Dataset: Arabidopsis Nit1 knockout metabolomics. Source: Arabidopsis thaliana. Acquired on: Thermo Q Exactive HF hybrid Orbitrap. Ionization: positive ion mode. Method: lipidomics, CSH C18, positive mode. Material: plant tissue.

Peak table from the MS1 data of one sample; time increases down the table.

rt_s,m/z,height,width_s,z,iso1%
12,149.0234,2.7e6,9,-,-
15,149.0234,2.5e6,7,-,-
22,380.0798,1.3e6,2,-,-
22,455.0821,1.2e6,2,-,-
22,436.1433,1.2e6,1,-,-
23,258.1100,4.6e6,1,-,-
23,611.1606,3.2e6,1,1,23
23,236.1676,2.7e6,2,-,-
23,191.1026,2.4e6,1,-,-
23,237.0692,2.2e6,1,-,-
23,617.1498,1.2e6,1,-,-
23,176.1030,8.1e5,1,-,-
23,332.1340,4.2e6,1,-,-
23,299.1160,3.9e6,1,-,-
23,312.1305,3.8e6,1,-,-
23,433.1129,3.1e6,2,1,22
23,180.0867,2.8e6,2,-,-
23,360.1501,2.7e6,2,-,-
23,158.0812,2.4e6,1,-,-
23,625.1764,1.8e6,1,-,-
23,180.0689,1.6e6,1,-,-
23,258.0979,1.1e6,2,-,-
23,282.1547,1.1e6,2,-,-
23,198.0970,1.1e6,1,-,-
23,166.0532,1.0e6,2,-,-
23,443.0952,1.0e6,1,-,-
23,250.0148,9.3e5,1,-,-
23,373.1282,9.0e5,1,-,-
23,287.0550,8.5e5,1,-,-
23,398.1668,8.4e5,1,-,-
23,570.2185,8.3e5,1,-,-
23,355.1781,7.6e5,1,-,-
23,236.1316,7.4e5,1,-,-
23,124.0394,7.1e5,2,-,-
23,159.0765,6.0e5,2,-,-
23,145.0496,5.6e5,2,-,-
23,779.1787,5.2e5,1,-,-
23,437.0778,4.7e5,2,-,-
23,152.0567,4.5e5,1,-,-
23,138.0550,4.5e5,1,-,-
24,441.1369,4.5e6,1,-,-
24,633.1211,4.4e6,1,1,36
24,219.0266,4.3e6,2,-,-
24,409.1106,4.2e6,1,1,17
24,185.0324,3.6e6,1,-,-
24,313.0321,3.3e6,1,-,-
24,617.1258,3.0e6,2,1,30
24,369.1183,2.8e6,2,1,20
24,381.0948,2.3e6,2,-,-
24,808.3028,2.3e6,2,1,47
24,303.0842,2.3e6,2,-,-
24,379.0427,2.2e6,3,1,17
24,591.1478,2.1e6,1,-,-
24,321.0957,2.0e6,1,-,-
24,813.2577,1.8e6,1,1,42
24,203.0527,1.8e6,1,-,-
24,373.0794,1.6e6,1,-,-
24,535.1812,1.6e6,2,1,26
24,360.1654,1.1e6,1,-,-
24,364.0830,1.0e6,2,-,-
24,339.0689,9.8e5,2,-,-
24,365.0667,9.3e5,1,-,-
24,601.1528,7.7e5,1,-,-
24,158.0925,7.5e5,1,-,-
24,169.0583,6.7e5,1,-,-
24,339.0840,6.7e5,2,-,-
24,649.1165,6.6e5,1,-,-
24,540.2444,6.5e5,2,-,-
24,389.1573,6.3e5,1,-,-
24,487.1926,5.9e5,2,-,-
24,387.1286,5.8e5,1,-,-
24,160.0968,5.6e5,3,-,-
24,327.0479,5.6e5,1,-,-
24,428.1773,5.0e5,1,-,-
24,298.0972,4.7e5,2,-,-
24,343.1185,4.7e5,1,-,-
24,363.0683,4.4e5,2,-,-
24,631.1428,4.3e6,2,1,33
24,261.1559,4.3e6,2,-,-
24,240.8663,3.2e6,1,-,-
24,192.1418,2.6e6,3,-,-
24,146.0924,2.3e6,2,-,-
24,293.1820,2.0e6,1,-,-
24,393.1347,1.7e6,2,-,-
24,341.8179,1.6e6,1,-,-
24,372.9273,1.5e6,1,-,-
24,256.0017,1.4e6,2,-,-
24,254.1613,1.4e6,2,-,-
24,291.0842,1.4e6,2,-,-
24,150.0065,1.1e6,3,-,-
24,362.0637,1.1e6,5,-,-
24,178.1262,1.1e6,2,-,-
24,296.0663,6.6e5,2,-,-
24,356.9534,5.9e5,1,-,-
24,526.0360,5.2e5,2,-,-
24,561.1746,5.1e5,1,-,-
24,317.1151,4.1e6,3,-,-
24,223.8761,3.5e6,1,-,-
24,173.1398,2.7e6,2,-,-
24,307.8375,2.1e6,1,-,-
24,122.9246,1.8e6,2,-,-
24,222.9883,1.6e6,2,-,-
24,307.1766,1.2e6,2,-,-
24,141.9129,1.2e6,2,-,-
24,273.9735,9.8e5,2,-,-
24,324.8278,9.8e5,1,-,-
24,416.9988,9.5e5,2,-,-
24,159.1241,8.7e5,2,-,-
24,174.0351,8.6e5,2,-,-
24,241.1547,6.8e5,2,-,-
24,509.0459,6.0e5,1,-,-
24,201.0888,5.3e5,3,-,-
25,206.8860,3.9e6,2,-,-
25,132.1263,2.8e6,2,1,4
25,145.1449,2.2e6,2,-,-
25,292.8452,1.5e6,1,-,-
25,132.1019,1.5e6,4,-,-
25,188.1758,1.4e6,2,-,-
25,130.0977,1.3e6,2,-,-
25,202.0300,1.2e6,2,-,-
25,236.9050,1.1e6,2,-,-
25,150.0776,1.0e6,3,-,-
25,208.9726,9.7e5,2,-,-
25,213.0750,8.5e5,2,-,-
25,156.0422,8.3e5,2,-,-
25,248.2082,7.3e5,2,-,-
25,160.1081,7.0e5,2,-,-
25,230.0976,5.1e5,2,-,-
25,166.0864,3.8e6,4,1,10
25,151.0353,2.7e6,2,-,-
25,148.1140,2.1e6,2,-,-
25,203.0140,2.1e6,2,-,-
25,220.1180,1.6e6,3,-,-
25,189.0525,1.0e6,2,-,-
25,170.0663,9.5e5,3,-,-
25,133.0608,9.3e5,4,-,-
25,233.1320,8.5e5,2,-,-
25,299.0530,8.1e5,4,-,-
25,258.0740,7.4e5,4,-,-
25,164.0740,7.1e5,2,-,-
25,189.1599,7.0e5,2,-,-
25,168.0455,6.7e5,2,-,-
25,233.0791,6.6e5,2,-,-
25,192.0768,6.0e5,2,-,-
25,121.0649,5.3e5,3,-,-
25,129.0370,3.4e6,2,-,-
25,147.0475,3.0e6,2,-,-
25,198.0351,2.0e6,2,-,-
25,165.0581,1.8e6,3,-,-
25,170.0037,1.1e6,2,-,-
25,170.0813,1.0e6,2,-,-
25,147.0630,1.0e6,2,-,-
25,132.0478,9.7e5,2,-,-
25,136.0619,9.7e5,2,-,-
25,195.1229,7.6e5,2,-,-
25,188.0707,6.1e5,4,-,-
26,191.1214,1.6e6,2,-,-
26,229.0376,9.6e5,2,-,-
26,575.1761,4.0e6,3,1,30
26,358.1133,3.0e6,3,1,10
26,392.0744,2.5e6,2,1,18
26,323.0528,1.5e6,2,-,-
26,439.1367,1.3e6,2,-,-
26,427.1729,1.2e6,2,-,-
26,277.0323,1.2e6,2,-,-
26,305.1000,1.1e6,4,-,-
26,387.1417,1.1e6,2,-,-
26,200.0739,9.6e5,3,-,-
26,226.0663,9.2e5,2,-,-
26,370.1215,7.7e5,2,-,-
26,633.1468,5.7e5,2,-,-
26,275.0430,5.5e5,2,-,-
26,407.1472,5.4e5,2,-,-
26,298.0970,4.8e5,2,-,-
26,316.2120,4.6e5,2,-,-
27,829.2324,3.8e6,3,1,44
27,259.0481,3.1e6,2,1,12
27,344.0533,2.6e6,2,1,20
27,209.1538,2.4e6,2,1,15
27,193.1260,1.1e6,2,-,-
27,349.1263,1.1e6,3,-,-
27,319.1154,8.9e5,2,-,-
27,189.1275,8.5e5,2,-,-
27,237.1121,7.5e5,2,-,-
27,323.1240,7.5e5,2,-,-
27,302.1236,7.0e5,2,-,-
27,423.1416,6.8e5,2,-,-
27,371.1466,6.8e5,2,-,-
27,369.1907,6.2e5,2,-,-
27,162.0550,6.2e5,5,-,-
27,149.0962,5.8e5,3,-,-
27,363.1416,5.1e5,1,-,-
27,564.2210,5.0e5,1,-,-
27,378.0954,5.0e5,2,-,-
27,165.1276,4.4e5,2,-,-
27,135.1169,4.4e5,5,-,-
27,517.2032,4.5e6,3,1,25
27,464.2130,4.2e6,2,1,25
27,559.2882,3.7e6,2,1,31
27,404.2280,3.6e6,2,1,27
27,174.0948,3.3e6,2,-,-
27,229.1548,3.3e6,2,1,13
27,191.1431,3.3e6,2,1,13
27,221.0922,3.0e6,2,1,13
27,192.0655,2.6e6,2,-,-
27,146.0604,2.6e6,2,-,-
27,406.2075,2.2e6,2,1,23
27,371.2067,2.1e6,2,-,-
27,335.1604,1.8e6,2,1,22
27,239.0916,1.8e6,2,-,-
27,133.1012,1.8e6,2,-,-
27,387.2015,1.7e6,3,1,20
27,225.1486,1.6e6,2,-,-
27,221.1210,1.5e6,1,-,-
27,427.1371,1.5e6,2,-,-
27,432.2594,1.5e6,2,1,29
27,218.1211,1.4e6,2,-,-
27,137.0962,1.4e6,2,-,-
27,203.1102,1.2e6,2,-,-
27,416.2643,1.1e6,2,-,-
27,380.1917,9.8e5,2,-,-
27,257.1021,9.5e5,2,-,-
27,401.1214,8.0e5,2,-,-
27,406.2439,8.0e5,2,-,-
27,321.1447,7.0e5,2,-,-
27,305.1497,6.9e5,2,-,-
27,393.1890,6.7e5,3,-,-
27,373.1161,6.4e5,1,-,-
27,397.1263,6.4e5,2,-,-
27,231.0996,6.3e5,2,-,-
27,182.0813,6.3e5,3,-,-
27,418.2074,5.7e5,2,-,-
27,180.1019,5.6e5,2,-,-
27,180.0689,5.6e5,2,-,-
27,163.1118,5.5e5,2,-,-
27,233.1683,5.2e5,1,-,-
27,351.1553,5.1e5,2,-,-
27,167.1068,4.5e5,3,-,-
27,306.0975,4.5e5,1,-,-
27,164.0199,4.7e6,2,-,-
27,240.0820,3.7e6,2,1,15
27,133.0761,3.3e6,2,-,-
27,808.3030,2.7e6,2,1,43
27,404.1918,2.7e6,2,-,-
27,409.1834,1.9e6,2,1,19
27,561.3052,1.7e6,2,-,-
27,191.0815,1.6e6,2,-,-
27,235.1806,1.5e6,2,-,-
27,259.1079,1.4e6,2,-,-
27,172.1332,1.4e6,2,-,-
27,297.0640,1.3e6,2,-,-
27,535.1812,1.2e6,3,1,33
27,538.1326,1.2e6,5,-,-
27,543.3145,1.1e6,2,-,-
27,503.3215,1.0e6,2,-,-
27,813.2579,9.5e5,2,-,-
27,610.2134,9.0e5,2,-,-
27,365.1710,8.4e5,1,-,-
27,195.0621,7.1e5,1,-,-
27,323.2582,6.3e5,2,-,-
27,595.2500,6.2e5,1,-,-
27,183.1017,5.7e5,2,-,-
27,557.2731,5.4e5,1,-,-
27,266.1500,5.2e5,1,-,-
27,229.1437,4.9e5,2,-,-
28,215.9915,4.2e6,2,-,-
28,179.0348,3.9e6,2,-,-
28,353.1346,3.1e6,2,1,20
28,247.1841,2.9e6,2,-,-
28,258.1338,2.3e6,2,1,17
28,355.0639,1.8e6,2,-,-
28,279.0632,1.3e6,2,-,-
28,289.2310,1.3e6,2,1,13
28,286.1650,1.1e6,2,-,-
28,138.1278,1.0e6,2,-,-
28,201.0661,8.4e5,2,-,-
28,144.0479,8.3e5,2,-,-
28,182.0271,5.7e5,2,-,-
28,224.1081,5.1e5,2,-,-
28,303.2468,4.5e5,2,-,-
28,205.0974,1.7e6,2,-,-
28,236.1678,1.1e6,5,-,-
28,200.0177,9.9e5,2,-,-
28,200.1284,6.8e5,2,-,-
28,273.1237,5.4e5,2,-,-
28,311.0797,4.9e5,2,-,-
29,236.1131,3.9e6,2,1,10
29,242.1753,3.6e6,2,1,13
29,239.1280,2.1e6,2,1,17
29,212.0920,2.1e6,2,-,-
29,159.0653,1.2e6,2,-,-
29,284.1859,1.2e6,2,-,-
29,193.0502,9.7e5,3,-,-
29,256.1545,9.4e5,2,-,-
29,230.0073,9.4e5,1,-,-
29,257.0423,7.9e5,1,-,-
29,212.1648,7.8e5,2,-,-
29,230.1754,7.4e5,1,-,-
29,277.0840,7.1e5,2,-,-
29,235.1478,6.3e5,2,-,-
29,237.1092,3.3e6,2,-,-
29,128.0530,2.4e6,2,-,-
29,179.1067,1.3e6,2,-,-
29,734.4692,1.3e6,2,1,57
29,217.1072,1.0e6,2,-,-
29,200.1648,9.5e5,2,-,-
29,235.0733,7.4e5,2,-,-
29,447.1767,7.3e5,2,-,-
29,251.1856,6.8e5,2,-,-
29,133.0683,6.6e5,1,-,-
29,144.9823,5.6e5,7,-,-
29,130.1592,3.3e6,7,-,-
29,209.2014,3.0e6,2,-,-
29,261.2540,6.0e5,2,-,-
30,168.1021,1.0e6,2,-,-
30,181.1224,9.0e5,3,-,-
30,236.1317,5.4e5,2,-,-
30,289.2487,2.5e6,2,-,-
30,163.1330,2.4e6,12,1,8
30,207.1593,1.5e6,2,-,-
30,251.1249,1.1e6,2,-,-
30,282.1469,9.0e5,2,-,-
30,266.1728,6.6e5,2,-,-
31,227.1279,1.1e6,2,1,9
31,214.1798,6.3e5,3,-,-
31,154.1227,4.9e5,2,-,-
31,246.1703,4.5e5,3,-,-
31,230.2117,2.7e6,1,-,-
31,243.2069,1.2e6,1,-,-
31,257.1287,6.0e5,2,-,-
32,225.1963,1.6e6,2,1,11
32,158.0965,1.4e6,2,1,11
32,307.1875,1.0e6,2,-,-
32,156.0843,8.6e5,2,-,-
32,258.0387,7.2e5,2,-,-
32,242.0646,6.9e5,2,-,-
32,130.0653,4.7e5,2,-,-
33,256.1698,9.7e5,1,1,17
33,665.4056,9.5e5,3,1,44
33,291.0798,4.9e5,2,-,-
33,223.0538,6.5e5,2,-,-
34,273.2538,4.7e6,3,1,15
34,250.1779,2.6e6,3,1,14
34,266.1519,1.8e6,4,1,17
34,193.1589,7.6e5,3,1,14
34,211.1695,7.5e5,3,-,-
34,292.2636,7.1e5,2,-,-
34,149.0235,2.4e6,4,-,-
34,173.1650,2.0e6,2,-,-
34,187.1264,1.2e6,2,-,-
34,233.1750,4.9e5,2,-,-
34,340.2484,4.5e5,3,-,-
34,201.0484,6.9e5,2,-,-
35,256.0801,4.2e6,2,-,-
35,321.2030,3.0e6,2,1,17
35,272.0541,2.8e6,2,1,7
35,170.0999,2.2e6,2,1,9
35,278.1356,1.0e6,2,-,-
35,335.2188,7.3e5,2,-,-
35,279.0937,4.5e6,2,1,19
35,337.1985,3.8e6,2,1,13
35,291.1957,1.6e6,2,1,22
35,237.0694,1.3e6,2,-,-
35,336.2533,4.4e5,1,-,-
36,181.1224,1.5e6,2,-,-
36,413.2536,5.3e5,2,-,-
37,192.1385,5.6e5,3,-,-
37,141.0005,2.9e6,6,1,7
37,343.2958,5.1e5,2,-,-
37,214.1055,5.0e5,7,-,-
38,415.2118,9.9e5,2,1,27
38,460.2699,9.2e5,2,-,-
38,432.2385,6.0e5,2,-,-
38,377.1937,4.4e5,2,-,-
38,160.0758,7.0e5,3,-,-
38,248.1140,6.6e5,2,-,-
39,275.2008,2.8e6,2,1,20
39,257.1902,1.4e6,2,1,21
39,340.2486,1.3e6,2,1,21
39,327.0083,7.8e5,2,-,-
39,329.0054,7.7e5,2,-,-
39,368.2800,7.1e5,2,1,25
39,158.1540,5.9e5,2,-,-
39,225.1963,4.2e6,2,1,14
40,1049.0760,3.7e6,3,2,140
40,1048.8248,1.7e6,3,-,-
40,1052.8307,7.3e5,2,1,21
40,214.0992,8.6e5,5,-,-
40,1052.5788,6.3e5,3,2,95
41,271.1694,1.4e6,2,1,19
41,271.1442,1.1e6,2,-,-
41,419.2404,6.2e5,2,-,-
41,281.1385,5.5e5,1,-,-
41,414.2854,4.9e5,2,-,-
41,437.1936,1.5e6,2,1,22
41,453.1677,1.5e6,2,1,28
41,502.3165,1.1e6,2,-,-
41,459.2491,5.5e5,2,-,-
42,256.2274,5.0e5,4,1,17
42,141.0005,2.7e6,8,-,-
